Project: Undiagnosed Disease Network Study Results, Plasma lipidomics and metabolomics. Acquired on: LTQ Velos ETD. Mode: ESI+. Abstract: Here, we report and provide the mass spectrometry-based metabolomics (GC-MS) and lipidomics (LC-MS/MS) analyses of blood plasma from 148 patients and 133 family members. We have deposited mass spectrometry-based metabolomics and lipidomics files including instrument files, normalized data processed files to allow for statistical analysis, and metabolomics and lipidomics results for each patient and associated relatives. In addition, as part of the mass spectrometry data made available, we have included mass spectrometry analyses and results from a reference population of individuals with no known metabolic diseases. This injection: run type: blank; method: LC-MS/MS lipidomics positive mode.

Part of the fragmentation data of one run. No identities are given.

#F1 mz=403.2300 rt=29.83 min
269.206/1
273.138/2
283.261/100
284.284/21
312.281/1
313.330/2
329.126/26
343.334/2
345.156/2
359.212/1
361.277/2
367.394/1
384.314/4
385.299/9
386.231/2

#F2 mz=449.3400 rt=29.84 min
133.056/10
142.161/18
239.154/18
289.175/8
290.134/20
291.180/19
308.179/8
309.161/9
335.149/33
349.255/11
361.315/11
367.197/11
369.301/15
387.330/8
389.238/31
391.163/15
403.404/11
405.191/12
413.395/15
430.455/13
431.332/100
432.273/25

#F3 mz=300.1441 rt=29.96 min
148.108/3
183.218/3
193.219/3
199.111/52
200.064/26
203.201/4
207.228/3
224.795/3
238.120/3
239.204/3
240.228/10
241.250/6
242.208/4
244.259/3
253.981/13
256.244/7
257.012/3
258.289/10
259.114/3
264.237/7
282.183/84
283.154/100

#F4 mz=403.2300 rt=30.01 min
273.097/3
283.306/100
284.262/22
312.390/1
313.357/2
321.207/1
329.171/27
343.262/2
357.398/1
361.144/4
367.331/1
384.309/4
385.287/9
386.300/3

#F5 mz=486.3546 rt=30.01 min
98.050/31
122.060/27
169.921/26
179.108/25
181.086/39
235.275/33
255.232/39
265.141/51
283.263/100
296.863/29
327.153/38
327.726/29
343.128/76
343.218/42
411.811/25

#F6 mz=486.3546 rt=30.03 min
254.137/3
283.261/3
311.344/4
329.225/3
343.071/3
355.250/3
370.242/3
382.143/3
397.477/3
398.352/4
399.282/100
401.257/20
426.205/12
428.268/12
440.412/4
441.422/3
450.267/5
451.253/9
458.519/4
467.492/6
468.322/38
469.311/40

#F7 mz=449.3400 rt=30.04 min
99.052/10
141.117/17
142.114/16
239.187/16
289.242/11
290.157/15
291.197/22
308.239/7
309.237/12
319.162/7
335.091/35
361.280/12
367.070/7
369.330/14
389.178/31
391.178/21
403.435/7
405.290/7
413.280/17
430.456/13
431.336/100
432.429/18

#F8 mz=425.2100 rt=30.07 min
123.077/6
193.099/5
237.042/8
251.170/5
267.191/5
281.129/8
295.072/14
307.110/7
311.285/7
323.340/5
325.278/6
337.201/12
343.207/6
351.238/6
365.154/100
367.233/13
379.190/7
383.396/5
389.227/7
406.347/14
407.288/72
408.324/28

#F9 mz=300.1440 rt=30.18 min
138.048/4
155.136/3
187.184/3
196.110/3
199.083/26
200.102/17
223.192/3
224.176/4
228.217/4
239.287/3
240.223/17
243.273/9
244.171/5
254.189/7
255.056/3
264.234/9
265.233/5
271.255/3
272.250/3
281.301/8
282.252/67
283.145/100

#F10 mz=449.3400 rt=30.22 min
99.038/7
141.146/19
142.091/14
239.160/15
289.259/9
290.216/20
291.173/25
308.303/10
309.265/8
319.190/7
335.157/39
361.287/14
369.337/13
387.368/8
389.189/37
391.196/19
403.311/10
405.296/11
413.278/15
430.447/13
431.323/100
432.235/23

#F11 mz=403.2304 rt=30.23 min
255.251/1
269.281/1
273.171/2
283.296/100
284.284/23
311.337/2
328.200/2
329.186/27
343.196/2
345.316/2
359.229/1
361.240/3
367.361/1
384.353/5
385.316/10
386.288/3

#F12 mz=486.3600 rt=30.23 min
106.049/48
174.093/28
255.235/34
283.262/100
341.260/30
343.222/58
345.172/37
455.469/32

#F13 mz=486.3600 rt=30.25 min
283.328/4
355.796/3
365.197/3
398.291/5
399.251/100
400.728/3
401.331/20
404.122/4
409.393/4
412.257/5
423.254/3
424.288/3
426.436/10
427.420/4
428.371/10
450.249/3
451.183/10
467.286/8
468.349/47
469.298/48
477.229/4
477.984/3

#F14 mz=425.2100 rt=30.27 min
123.054/6
181.138/6
237.146/6
239.174/5
264.956/6
267.273/5
281.126/8
295.196/16
309.327/7
337.204/8
343.174/6
351.267/5
364.394/5
365.215/100
367.289/14
369.322/6
379.381/8
383.299/7
389.095/8
406.334/14
407.298/65
408.383/29

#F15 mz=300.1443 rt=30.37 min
81.041/4
168.182/4
183.137/4
199.118/42
200.149/36
207.042/4
225.245/8
237.101/4
240.171/16
241.180/17
242.099/7
243.253/4
254.154/14
258.168/11
264.284/11
265.159/9
268.263/4
272.294/4
273.165/5
281.256/7
282.235/82
283.154/100

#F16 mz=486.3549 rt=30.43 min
102.127/38
105.895/36
187.097/40
223.857/33
241.046/38
255.230/45
283.263/100
301.914/39
325.763/39
343.125/57
401.226/52
428.222/41
468.461/48

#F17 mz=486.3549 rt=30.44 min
283.298/4
311.378/6
313.152/3
343.212/4
354.189/4
359.175/4
398.350/6
399.252/100
401.106/20
411.238/4
426.302/13
427.388/3
428.289/7
440.516/4
441.311/3
443.310/3
450.241/8
451.258/9
467.342/7
468.346/45
469.263/46
470.057/4

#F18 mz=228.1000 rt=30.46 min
58.081/3
111.127/3
129.106/4
139.085/8
145.945/5
147.189/3
168.123/12
169.113/24
170.035/48
175.111/25
182.125/5
184.220/9
186.201/18
187.130/19
187.944/6
192.245/30
193.190/50
198.190/3
200.097/10
209.139/19
210.179/100
211.157/100

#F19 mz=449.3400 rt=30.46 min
92.940/15
115.076/40
133.086/36
147.005/23
164.844/18
194.006/20
211.826/22
221.054/100
291.834/17
334.706/15
335.124/83
337.235/27
389.188/26
431.294/22

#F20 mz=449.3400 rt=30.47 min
99.098/8
141.175/20
142.181/15
239.107/16
289.140/9
290.144/17
291.153/24
309.223/13
335.093/36
349.317/8
361.377/12
364.205/8
367.200/9
369.338/12
389.207/30
391.144/20
403.371/8
405.384/14
413.337/16
431.313/100
432.333/23
440.422/12

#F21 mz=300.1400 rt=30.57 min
124.161/5
170.174/7
199.161/40
200.153/12
226.174/5
239.277/8
240.207/16
241.131/9
242.121/12
243.206/9
244.170/6
254.166/13
256.263/8
258.219/7
259.225/5
264.262/14
265.200/11
266.238/7
272.296/6
281.237/9
282.214/86
283.231/100

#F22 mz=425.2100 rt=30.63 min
123.041/6
175.157/5
209.179/5
233.158/5
239.248/7
251.150/6
267.131/6
281.131/5
293.218/7
295.144/14
337.112/7
343.283/5
351.204/7
365.176/100
367.193/13
379.222/7
381.142/5
383.226/5
389.370/5
406.477/20
407.280/58
408.318/28

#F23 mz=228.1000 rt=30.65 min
109.092/3
114.086/3
121.114/3
135.096/11
139.148/4
140.105/16
143.162/6
164.099/7
167.219/9
169.199/31
170.100/51
171.113/3
175.219/20
184.160/5
186.159/29
186.995/52
189.789/3
193.226/44
200.223/24
209.248/25
210.127/100
211.203/93

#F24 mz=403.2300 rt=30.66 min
269.173/2
273.158/2
283.253/100
284.265/19
311.373/1
313.245/2
329.099/30
343.160/2
345.240/1
357.308/1
361.241/4
367.406/1
384.362/5
385.264/12
386.318/3

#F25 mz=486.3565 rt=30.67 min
100.888/27
101.060/34
106.050/54
111.891/41
123.041/41
251.041/32
255.233/68
265.141/40
283.262/100
311.294/54
329.172/59
343.127/48
343.222/49
344.846/37
354.196/47
388.708/31

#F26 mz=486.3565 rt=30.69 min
255.239/2
283.155/3
343.293/3
354.382/2
360.270/2
397.305/2
398.308/5
399.271/100
401.226/16
412.290/3
423.245/3
426.268/13
428.268/8
442.311/2
443.686/3
444.453/2
450.290/5
451.378/7
459.476/3
467.663/12
468.409/39
469.290/37

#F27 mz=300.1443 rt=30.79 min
83.084/3
97.067/3
127.156/3
143.090/3
168.092/3
199.071/35
200.081/25
212.111/5
220.135/4
225.176/4
236.940/4
240.305/13
241.197/3
242.142/5
254.241/5
256.057/4
257.260/7
258.161/6
264.789/5
282.116/66
283.103/100
283.773/4

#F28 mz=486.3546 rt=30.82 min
95.085/34
163.148/44
255.235/64
265.139/56
267.316/39
270.997/36
283.264/100
293.774/47
308.138/48
316.205/39
329.174/48
343.129/49
367.313/46
401.147/45
418.855/45

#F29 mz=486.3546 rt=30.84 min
255.182/4
283.328/3
315.317/3
343.224/4
356.273/3
365.208/5
386.176/4
397.271/3
398.401/4
399.275/100
401.168/20
412.269/4
425.259/4
426.229/10
427.415/3
428.358/7
441.378/4
450.248/4
451.325/8
467.361/9
468.360/53
469.365/46

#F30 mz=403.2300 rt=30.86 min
255.182/1
269.101/2
273.000/3
283.250/100
284.242/21
286.296/1
302.227/1
313.375/1
329.081/30
343.156/2
345.193/1
357.301/1
359.172/1
361.145/4
367.303/1
384.243/4
385.302/11
386.272/2
